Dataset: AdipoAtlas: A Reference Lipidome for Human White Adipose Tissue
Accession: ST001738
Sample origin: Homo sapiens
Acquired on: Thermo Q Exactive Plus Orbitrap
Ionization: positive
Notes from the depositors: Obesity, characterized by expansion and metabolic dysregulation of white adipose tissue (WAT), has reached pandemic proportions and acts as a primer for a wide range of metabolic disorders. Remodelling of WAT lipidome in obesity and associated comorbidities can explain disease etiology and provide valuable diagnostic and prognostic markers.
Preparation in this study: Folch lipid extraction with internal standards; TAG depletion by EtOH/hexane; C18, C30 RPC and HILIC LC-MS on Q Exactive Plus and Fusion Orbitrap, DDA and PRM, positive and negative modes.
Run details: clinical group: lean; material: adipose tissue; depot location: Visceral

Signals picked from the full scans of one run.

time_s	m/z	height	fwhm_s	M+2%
211	158.027	3.3e6	3	-
212	165.051	2.8e6	20	26
212	165.077	1.8e6	9	-
212	178.109	1.2e6	3	-
212	369.222	7.1e5	8	-
212	212.144	6.6e5	4	-
212	217.050	5.8e5	10	-
212	605.749	4.9e5	3	-
213	631.414	3.3e6	5	-
213	657.367	3.2e6	2	-
213	377.735	3.0e6	9	-
213	741.388	1.7e6	2	-
213	673.341	1.6e6	3	-
213	228.232	1.5e6	7	-
213	379.711	1.2e6	4	-
213	645.430	1.2e6	5	-
213	667.443	1.1e6	15	-
213	203.996	8.6e5	3	-
213	222.055	7.2e5	3	-
213	324.363	7.2e5	2	-
213	235.013	6.9e5	2	-
213	340.394	6.9e5	3	-
213	475.326	6.6e5	2	-
213	162.969	6.5e5	4	-
213	648.381	5.8e5	8	-
213	201.002	4.9e5	4	-
213	216.086	3.3e6	27	-
213	156.077	1.9e6	2	-
213	164.101	8.2e5	3	-
213	223.064	6.5e5	6	-
213	214.084	6.3e5	4	-
214	326.710	1.9e6	9	-
214	335.725	1.3e6	8	-
214	201.072	9.7e5	7	-
214	167.093	8.6e5	4	-
214	159.970	3.5e6	11	-
214	158.973	2.8e6	5	-
214	178.109	1.4e6	11	-
214	176.093	1.1e6	2	-
214	204.125	9.4e5	3	-
214	179.129	7.5e5	7	-
214	155.129	6.5e5	4	-
215	206.140	8.5e5	4	-
215	152.118	8.0e5	4	-
215	219.136	7.2e5	3	-
215	188.093	6.0e5	8	-
215	191.129	5.5e5	3	-
215	150.103	5.1e5	4	-
215	161.082	1.9e6	9	-
215	177.077	5.5e5	6	-
217	657.367	2.2e6	2	-
217	673.341	1.4e6	3	-
217	741.388	1.3e6	2	-
217	785.414	9.5e5	2	-
217	388.394	6.3e5	4	-
218	175.985	2.6e6	4	-
218	201.072	1.1e6	4	-
218	176.023	1.0e6	4	-
218	176.983	9.7e5	4	-
218	217.050	4.9e5	6	-
218	167.093	1.0e6	5	-
220	219.175	9.9e5	5	-
220	777.563	1.7e6	7	-
220	356.389	1.6e6	5	-
221	701.394	1.6e6	2	-
221	785.415	1.4e6	2	-
223	306.291	3.3e6	3	-
223	449.222	3.2e6	3	-
223	780.459	3.1e6	4	11
223	151.098	2.9e6	4	-
223	701.394	2.2e6	3	-
223	785.415	2.0e6	3	-
223	360.363	1.9e6	4	-
223	475.326	6.8e5	3	-
223	667.945	6.3e5	8	-
223	465.196	5.5e5	4	-
223	222.055	5.0e5	4	-
223	776.560	3.3e6	7	-
223	367.208	2.0e6	11	-
223	427.240	1.9e6	11	-
223	774.543	1.8e6	7	-
223	390.733	1.2e6	8	-
223	801.389	1.2e6	4	-
224	778.576	2.3e6	4	-
224	738.544	1.6e6	9	10
224	780.592	1.5e6	4	10
224	167.093	9.0e5	9	-
224	453.344	7.2e5	9	-
224	270.316	2.3e6	5	-
224	772.526	8.3e5	4	-
224	340.358	6.5e5	5	-
226	221.170	8.5e5	8	-
226	231.116	1.6e6	12	-
227	216.086	3.0e6	20	-
227	151.098	2.3e6	4	-
227	223.064	5.6e5	2	-
228	230.248	6.6e5	6	-
228	722.512	2.8e6	11	-
228	206.129	1.0e6	7	-
231	696.438	3.3e6	2	-
